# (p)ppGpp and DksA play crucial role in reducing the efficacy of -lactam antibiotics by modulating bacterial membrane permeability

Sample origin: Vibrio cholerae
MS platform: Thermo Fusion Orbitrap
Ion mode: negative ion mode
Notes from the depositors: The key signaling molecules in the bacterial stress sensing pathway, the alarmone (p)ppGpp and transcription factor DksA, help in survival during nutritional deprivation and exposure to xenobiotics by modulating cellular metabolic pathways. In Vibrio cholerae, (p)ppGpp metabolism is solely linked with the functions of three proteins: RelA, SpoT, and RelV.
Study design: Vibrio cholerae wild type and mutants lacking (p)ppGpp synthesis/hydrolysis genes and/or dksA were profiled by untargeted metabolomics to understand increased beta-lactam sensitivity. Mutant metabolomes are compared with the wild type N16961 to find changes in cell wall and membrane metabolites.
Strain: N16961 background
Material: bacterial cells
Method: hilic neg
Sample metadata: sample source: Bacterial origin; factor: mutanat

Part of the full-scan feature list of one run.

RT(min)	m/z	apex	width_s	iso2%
17.81	522.7797	4.6e3	37	-
17.81	624.7460	4.5e3	27	-
17.84	180.8400	5.9e3	102	-
17.84	161.9445	4.8e3	16	-
17.87	412.9574	7.8e3	256	-
17.87	662.7673	5.8e3	93	-
17.90	108.9018	4.7e4	41	-
17.90	129.0556	3.8e4	115	-
17.90	134.0470	3.6e4	7	-
17.90	532.8421	5.6e3	72	-
17.90	135.0310	4.4e3	58	-
17.93	494.9583	4.6e3	112	-
17.96	111.0450	5.6e3	91	-
17.96	167.0713	4.6e3	77	-
17.96	177.0920	4.5e3	112	-
17.99	458.7999	5.5e3	119	-
17.99	157.0516	4.4e3	19	-
18.02	75.0086	4.9e4	42	-
18.02	330.8798	6.0e3	551	-
18.05	98.9667	4.7e4	46	-
18.05	240.9164	8.2e3	144	-
18.08	115.0763	2.5e4	128	-
18.08	136.9910	6.9e3	246	-
18.11	362.8201	7.6e3	175	-
18.14	372.8314	5.3e3	37	-
18.14	232.8374	4.6e3	72	-
18.17	115.0399	3.6e4	37	-
18.17	72.9929	1.3e4	211	-
18.20	220.1469	2.6e4	143	-
18.23	212.9893	7.2e3	72	-
18.23	230.9235	6.9e3	46	-
18.26	556.8866	5.7e3	114	-
18.26	604.7831	4.8e3	12	-
18.31	286.8901	1.9e4	438	-
18.34	127.0011	3.7e4	32	-
18.37	89.0242	5.7e4	33	-
18.37	75.0086	4.4e4	61	-
18.37	558.8925	4.9e3	47	-
18.40	328.9007	9.1e3	227	-
18.40	141.0304	4.5e3	16	-
